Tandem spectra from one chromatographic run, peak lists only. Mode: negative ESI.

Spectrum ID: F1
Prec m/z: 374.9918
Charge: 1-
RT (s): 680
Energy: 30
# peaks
59.0138 (42) 61.9883 (5) 87.0087 (3) 174.9923 (18) 217.0027 (100) 218.0063 (7) 374.9916 (3)

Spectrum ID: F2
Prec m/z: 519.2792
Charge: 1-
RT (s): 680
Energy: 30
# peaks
57.0345 (3) 59.0138 (15) 61.9883 (23) 68.9957 (37) 97.0659 (5) 112.9856 (100) 113.0607 (4) 192.9584 (8) 217.0030 (6) 395.0178 (3)
459.3273 (4)

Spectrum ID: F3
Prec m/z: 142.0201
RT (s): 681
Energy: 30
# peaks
59.0138 (100)

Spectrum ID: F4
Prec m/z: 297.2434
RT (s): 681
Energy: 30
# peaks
59.0137 (38) 174.9922 (22) 183.0119 (4) 217.0027 (100) 297.2433 (13)

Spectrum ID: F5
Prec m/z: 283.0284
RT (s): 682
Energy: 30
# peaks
59.0137 (59) 91.9169 (10) 116.9725 (5) 118.9694 (6) 124.9912 (13) 157.0354 (6) 199.1697 (6) 201.0253 (100) 202.0269 (21) 202.9875 (9)
203.0223 (5) 217.0027 (9) 239.2023 (6) 281.2486 (27)

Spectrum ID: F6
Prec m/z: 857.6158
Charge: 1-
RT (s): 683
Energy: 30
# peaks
61.9883 (52) 68.9958 (5) 112.9856 (11) 139.0071 (10) 141.0169 (100) 467.2531 (5)

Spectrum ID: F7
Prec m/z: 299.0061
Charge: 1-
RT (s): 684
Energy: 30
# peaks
59.0137 (51) 174.9922 (24) 217.0027 (100) 218.0062 (8) 297.1527 (19) 297.2430 (6)

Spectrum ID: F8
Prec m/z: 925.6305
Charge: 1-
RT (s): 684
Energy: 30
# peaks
208.9764 (6) 282.9950 (7) 447.2421 (8) 521.2608 (25) 522.2626 (8) 537.2923 (100) 538.2937 (41) 539.2886 (7) 775.5576 (22) 776.5604 (12)
865.6094 (34) 866.6107 (27) 867.6074 (4)

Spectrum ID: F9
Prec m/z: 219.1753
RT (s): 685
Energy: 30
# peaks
59.0138 (100) 60.0171 (11) 61.9883 (48) 174.9924 (37) 175.9958 (11) 178.9851 (6) 217.0028 (20) 219.1752 (96)

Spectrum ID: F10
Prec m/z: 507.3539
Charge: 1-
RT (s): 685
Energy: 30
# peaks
59.0138 (100) 61.9883 (15) 405.2856 (9) 447.3335 (7)

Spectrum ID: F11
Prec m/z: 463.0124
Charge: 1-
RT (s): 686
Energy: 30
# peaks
59.0137 (26) 61.9883 (20) 174.9924 (7) 217.0028 (100) 218.0061 (7) 299.0061 (8)

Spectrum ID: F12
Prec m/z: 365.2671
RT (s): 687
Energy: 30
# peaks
59.0138 (31) 61.9883 (13) 118.9695 (7) 119.9469 (4) 124.9914 (5) 174.9919 (3) 201.0255 (20) 202.0270 (4) 202.9873 (10) 217.0030 (11)
227.2014 (14) 269.2486 (3) 283.2641 (100) 284.2675 (23) 365.2679 (20)

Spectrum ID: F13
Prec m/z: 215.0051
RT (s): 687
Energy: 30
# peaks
59.0138 (100) 154.9473 (16) 174.9923 (50) 213.1498 (5) 213.1855 (4)

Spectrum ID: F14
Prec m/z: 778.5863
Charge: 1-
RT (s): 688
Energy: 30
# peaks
59.0138 (43) 61.9883 (100) 716.5936 (12) 717.5923 (12) 718.5933 (4)

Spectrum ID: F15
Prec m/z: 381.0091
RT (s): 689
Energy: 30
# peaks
59.0137 (18) 61.9883 (8) 174.9924 (10) 217.0027 (100) 218.0061 (7) 283.2640 (6) 297.1526 (7) 299.2590 (6)

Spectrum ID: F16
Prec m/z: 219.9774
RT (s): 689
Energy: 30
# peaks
59.0138 (72) 60.0171 (13) 61.0180 (5) 61.9883 (100) 139.0069 (3) 174.9922 (8) 175.9957 (10) 176.9970 (4) 178.9853 (18) 218.0064 (12)
219.9776 (4)

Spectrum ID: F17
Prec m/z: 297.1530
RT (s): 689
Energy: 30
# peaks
59.0138 (44) 174.9923 (21) 183.0118 (6) 217.0028 (100) 297.1528 (78)

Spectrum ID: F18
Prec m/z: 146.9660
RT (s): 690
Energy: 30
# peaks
59.0138 (5) 61.9883 (100)

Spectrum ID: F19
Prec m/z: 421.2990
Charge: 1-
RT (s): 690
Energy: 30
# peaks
57.0345 (3) 59.0138 (20) 61.9883 (32) 80.9652 (7) 97.0658 (3) 113.0608 (4) 255.2333 (9) 283.2641 (100) 284.2677 (19) 339.1996 (43)
339.2890 (3) 340.2031 (10)

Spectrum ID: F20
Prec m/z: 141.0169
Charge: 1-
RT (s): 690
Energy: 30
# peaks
59.0138 (100)

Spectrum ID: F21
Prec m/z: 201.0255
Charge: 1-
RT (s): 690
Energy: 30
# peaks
59.0138 (100) 87.0087 (3) 125.0971 (4) 157.0356 (8) 159.0146 (5) 199.1703 (7) 201.0253 (20)

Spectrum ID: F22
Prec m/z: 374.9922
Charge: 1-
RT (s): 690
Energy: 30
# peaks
59.0138 (44) 61.9883 (8) 87.0088 (4) 143.0711 (4) 174.9923 (18) 217.0028 (100) 218.0062 (7) 374.9913 (3)

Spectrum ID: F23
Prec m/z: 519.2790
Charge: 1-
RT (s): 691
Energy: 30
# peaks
57.0344 (3) 59.0138 (12) 61.9883 (26) 68.9957 (35) 97.0658 (3) 112.9856 (100) 192.9584 (5) 217.0025 (4) 459.3287 (4)

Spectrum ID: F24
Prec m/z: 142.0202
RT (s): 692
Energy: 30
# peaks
59.0138 (100) 60.0171 (3)

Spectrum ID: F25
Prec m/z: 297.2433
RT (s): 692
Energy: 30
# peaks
59.0138 (44) 174.9923 (21) 183.0118 (5) 217.0027 (100) 297.2432 (20)

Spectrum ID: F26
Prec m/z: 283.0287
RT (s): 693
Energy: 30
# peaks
59.0138 (51) 116.9723 (6) 124.9911 (10) 201.0254 (100) 202.0270 (17) 202.9875 (10) 217.0024 (7) 239.2015 (9) 281.2490 (23)

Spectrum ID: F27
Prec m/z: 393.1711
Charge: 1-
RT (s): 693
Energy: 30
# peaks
59.0138 (19) 61.9883 (31) 255.1983 (4) 255.2328 (88) 256.2365 (15) 294.9604 (3) 311.1685 (100) 312.1719 (21) 312.9724 (8) 325.1846 (4)
352.9728 (3)

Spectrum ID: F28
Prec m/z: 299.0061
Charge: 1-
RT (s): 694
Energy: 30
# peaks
59.0138 (54) 174.9922 (23) 217.0027 (100) 218.0061 (7) 297.1528 (23) 297.2429 (8)

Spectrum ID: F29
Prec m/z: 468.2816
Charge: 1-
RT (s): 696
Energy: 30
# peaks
59.0138 (61) 60.0171 (4) 61.9883 (100) 141.0169 (4) 311.1684 (3) 406.2876 (7) 407.2858 (6)

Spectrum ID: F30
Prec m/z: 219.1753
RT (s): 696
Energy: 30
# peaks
59.0138 (100) 60.0171 (12) 61.9883 (53) 174.9923 (38) 175.9957 (12) 178.9853 (6) 217.0029 (20) 219.1751 (99)

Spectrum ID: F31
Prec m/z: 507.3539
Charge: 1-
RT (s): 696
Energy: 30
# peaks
59.0138 (100) 61.9883 (19) 405.2858 (9) 447.3331 (8) 448.3347 (3)

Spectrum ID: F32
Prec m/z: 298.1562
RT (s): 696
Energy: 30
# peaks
59.0138 (45) 174.9923 (21) 183.0118 (4) 217.0028 (100) 218.0062 (4) 298.1562 (10)

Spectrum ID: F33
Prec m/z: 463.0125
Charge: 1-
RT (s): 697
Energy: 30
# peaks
59.0137 (27) 61.9883 (26) 174.9924 (8) 217.0027 (100) 218.0062 (7) 297.1526 (4) 299.0059 (7)

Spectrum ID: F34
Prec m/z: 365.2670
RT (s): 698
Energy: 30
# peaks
59.0130 (28) 61.9875 (14) 118.9695 (6) 119.9469 (3) 124.9911 (6) 201.0253 (21) 202.0271 (4) 202.9873 (9) 217.0028 (11) 227.2013 (14)
228.2047 (3) 269.2484 (3) 283.2641 (100) 284.2674 (21) 365.2683 (20)

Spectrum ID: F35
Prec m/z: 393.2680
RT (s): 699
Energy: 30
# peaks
59.0138 (18) 61.9883 (32) 73.0294 (3) 255.1983 (4) 255.2328 (89) 256.2367 (16) 311.1686 (100) 312.1719 (19) 312.9725 (9) 325.1852 (4)
352.9707 (4)

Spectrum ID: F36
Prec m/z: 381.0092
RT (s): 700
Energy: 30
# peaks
59.0137 (18) 61.9883 (9) 174.9923 (11) 217.0028 (100) 218.0063 (7) 283.2644 (6) 297.1528 (7) 299.2592 (8)

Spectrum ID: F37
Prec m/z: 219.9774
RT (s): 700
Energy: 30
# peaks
59.0138 (71) 60.0172 (10) 61.0180 (5) 61.9883 (100) 174.9920 (7) 175.9958 (10) 176.9971 (4) 178.9851 (16) 218.0064 (10)

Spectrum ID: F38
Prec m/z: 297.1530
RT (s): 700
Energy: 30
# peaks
59.0138 (40) 174.9923 (23) 183.0117 (7) 217.0028 (100) 297.1528 (88)

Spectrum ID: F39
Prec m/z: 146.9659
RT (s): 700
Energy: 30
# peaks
59.0138 (6) 61.9883 (100) 83.0502 (3)

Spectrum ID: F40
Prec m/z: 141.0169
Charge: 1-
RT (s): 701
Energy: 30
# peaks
59.0138 (100)

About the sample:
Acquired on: Thermo Q Exactive Orbitrap
Study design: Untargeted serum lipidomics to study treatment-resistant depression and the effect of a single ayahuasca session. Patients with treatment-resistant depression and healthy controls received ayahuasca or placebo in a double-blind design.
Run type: blank
Study: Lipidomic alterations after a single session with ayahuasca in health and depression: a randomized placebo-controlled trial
